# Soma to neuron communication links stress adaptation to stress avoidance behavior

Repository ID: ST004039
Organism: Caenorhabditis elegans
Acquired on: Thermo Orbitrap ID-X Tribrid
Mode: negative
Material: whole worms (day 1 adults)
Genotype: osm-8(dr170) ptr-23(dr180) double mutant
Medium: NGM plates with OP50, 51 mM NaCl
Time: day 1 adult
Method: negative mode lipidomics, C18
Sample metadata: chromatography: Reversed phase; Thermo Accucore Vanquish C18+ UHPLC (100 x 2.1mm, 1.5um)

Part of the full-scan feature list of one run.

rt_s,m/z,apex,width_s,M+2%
295,561.291,9.2e4,27,-
295,471.223,9.0e4,14,-
295,355.249,8.8e4,23,-
295,844.533,8.2e4,37,-
295,310.202,8.2e4,17,-
295,267.160,7.3e4,18,-
295,493.426,7.3e4,40,-
295,289.093,7.1e4,87,-
295,345.119,6.9e4,21,-
295,529.265,6.7e4,26,-
295,499.364,6.6e4,41,-
295,441.285,6.1e4,27,-
295,605.318,5.4e4,20,-
296,489.343,2.3e5,12,-
296,491.359,1.6e5,8,-
296,714.530,1.4e5,8,-
296,457.208,7.9e4,9,-
296,330.164,7.6e4,44,-
296,492.317,5.6e4,8,-
298,778.528,2.9e5,6,-
298,445.254,2.3e5,8,-
298,288.292,1.9e5,9,-
298,920.565,1.6e5,26,-
298,858.549,1.5e5,30,-
298,461.330,1.4e5,6,-
298,473.202,6.9e4,6,-
298,900.538,6.4e4,8,-
298,346.159,5.5e4,110,-
298,254.220,5.4e4,49,-
298,467.374,5.1e4,20,-
298,483.369,4.7e4,37,-
298,541.410,4.0e4,8,-
299,437.400,9.3e4,40,-
299,395.316,4.5e4,23,-
299,573.291,4.3e4,30,-
301,478.330,1.9e5,8,-
301,832.533,6.0e4,9,-
301,281.176,4.1e4,26,-
304,788.508,9.7e4,11,-
304,846.549,7.4e4,21,-
304,859.553,6.7e4,29,-
304,381.207,6.1e4,12,-
304,892.533,5.4e4,6,-
306,341.306,1.1e5,9,-
307,480.346,1.2e5,6,-
307,255.226,4.8e4,11,-
309,866.555,4.4e4,6,-
310,872.565,2.4e5,23,-
310,882.549,2.4e5,11,-
310,834.550,1.2e5,17,-
310,930.570,6.0e4,17,-
310,864.539,4.1e4,14,-
312,697.360,9.5e4,11,-
312,942.570,7.9e4,18,-
313,389.267,9.5e4,6,-
313,325.275,7.1e4,20,-
313,902.554,5.8e4,41,-
313,616.386,3.9e4,8,-
315,519.245,1.1e5,24,-
315,501.234,9.3e4,20,-
315,510.379,9.0e4,6,-
315,918.548,9.0e4,9,-
315,527.432,4.6e4,6,-
316,728.547,8.0e4,6,-
316,744.482,4.9e4,21,-
318,297.280,1.9e5,73,-
318,367.089,6.9e4,6,-
319,351.251,2.8e5,8,-
319,842.517,5.6e4,9,-
319,756.482,4.2e4,17,-
321,463.237,5.9e4,6,-
321,776.507,5.0e4,20,-
321,471.308,4.2e4,6,-
322,393.277,2.0e5,8,-
322,613.541,1.2e5,6,-
322,403.306,1.2e5,6,-
322,479.338,8.5e4,8,-
324,641.572,7.8e4,6,-
324,305.248,5.8e4,46,-
324,393.176,4.7e4,17,-
325,884.565,1.2e5,12,-
325,507.245,1.2e5,9,-
325,299.006,4.6e4,67,-
327,509.170,1.8e5,11,-
327,870.549,1.0e5,17,-
328,760.515,7.3e4,12,-
328,854.554,4.7e4,37,-
328,883.552,4.0e4,8,-
330,856.512,1.9e5,8,-
330,878.554,1.2e5,24,-
330,722.503,1.2e5,6,-
330,880.570,1.1e5,12,-
331,351.251,1.6e5,8,-
331,770.497,1.0e5,11,-
331,515.322,3.9e4,41,-
333,922.580,5.6e4,40,-
333,302.133,4.3e4,38,-
335,283.254,9.5e4,15,-
335,716.546,6.4e4,6,-
336,844.570,5.5e4,9,-
336,353.306,4.7e4,50,-
336,751.478,3.9e4,12,-
338,792.545,1.8e5,9,-
338,910.544,1.7e5,5,-
338,912.557,4.7e4,18,-
338,832.534,4.0e4,24,-
339,894.549,1.2e5,12,-
339,313.078,1.1e5,9,-
339,856.534,1.1e5,11,-
339,559.276,4.3e4,47,-
341,748.518,2.8e5,8,-
341,577.233,2.2e5,9,-
341,768.481,1.0e5,9,-
341,510.171,6.1e4,32,-
342,369.301,1.5e5,78,-
344,794.497,2.0e5,11,20
344,395.353,8.2e4,9,-
344,842.554,6.2e4,8,-
344,523.276,4.4e4,56,-
345,522.356,2.5e5,8,-
345,397.368,7.7e4,17,-
345,437.202,4.8e4,17,-
347,898.580,1.7e5,29,-
347,283.272,1.0e5,40,-
347,776.487,6.6e4,8,-
347,840.538,5.8e4,9,-
347,778.502,5.7e4,8,-
347,885.568,5.6e4,30,-
347,469.353,5.4e4,56,-
347,531.244,4.6e4,58,-
348,579.536,1.4e5,9,-
348,295.247,1.0e5,6,-
348,383.171,7.6e4,32,-
348,862.579,6.8e4,20,-
348,524.245,6.3e4,6,-
348,288.998,5.9e4,75,-
348,290.132,5.1e4,14,-
348,810.492,5.1e4,15,-
348,448.227,4.6e4,8,-
348,467.374,4.3e4,12,-
348,462.242,4.3e4,49,-
348,473.202,4.1e4,12,-
348,420.232,3.9e4,41,-
350,591.536,3.2e5,6,-
350,459.270,2.0e5,8,-
350,305.160,1.5e5,675,-
350,475.345,1.5e5,6,-
350,758.498,1.1e5,9,-
350,391.252,9.0e4,6,-
350,509.260,7.2e4,12,-
350,866.554,6.3e4,8,-
350,874.543,6.2e4,8,-
350,299.223,6.2e4,73,-
350,411.311,5.8e4,44,-
350,359.244,5.2e4,76,-
350,455.338,4.9e4,56,-
350,816.538,4.8e4,23,-
350,367.249,4.6e4,35,-
350,321.192,4.6e4,56,-
350,483.369,4.4e4,29,-
350,470.188,4.3e4,24,-
351,882.527,7.3e4,8,-
351,335.171,7.0e4,338,-
351,305.023,5.6e4,75,-
351,455.374,5.4e4,64,-
351,539.468,5.2e4,44,-
351,301.093,4.4e4,14,-
351,376.206,4.1e4,26,-
351,457.317,3.9e4,20,-
353,541.447,1.4e5,8,-
353,569.191,8.8e4,20,-
353,848.564,6.6e4,21,-
353,383.207,5.4e4,62,-
353,820.513,5.1e4,17,-
353,513.270,4.2e4,23,-
353,497.385,4.1e4,26,-
353,555.390,3.9e4,24,-
356,555.426,4.1e4,9,-
357,904.569,4.1e4,12,-
357,353.306,4.0e4,17,-
359,655.494,8.7e4,6,-
359,920.565,6.5e4,6,-
359,858.584,5.6e4,12,-
359,637.199,5.0e4,27,-
360,872.564,4.3e4,15,-
360,415.160,4.3e4,59,-
362,506.243,3.2e5,8,-
362,762.534,1.8e5,6,-
362,924.560,1.5e5,8,-
362,742.562,9.5e4,5,-
362,353.197,5.7e4,69,-
362,254.220,5.6e4,177,-
362,314.010,5.2e4,33,-
362,258.143,4.5e4,76,-
362,323.150,4.1e4,26,-
362,605.317,3.9e4,36,-
362,443.301,3.9e4,40,-
363,479.224,3.0e5,9,32
363,727.518,2.7e5,9,-
363,359.152,2.5e5,9,-
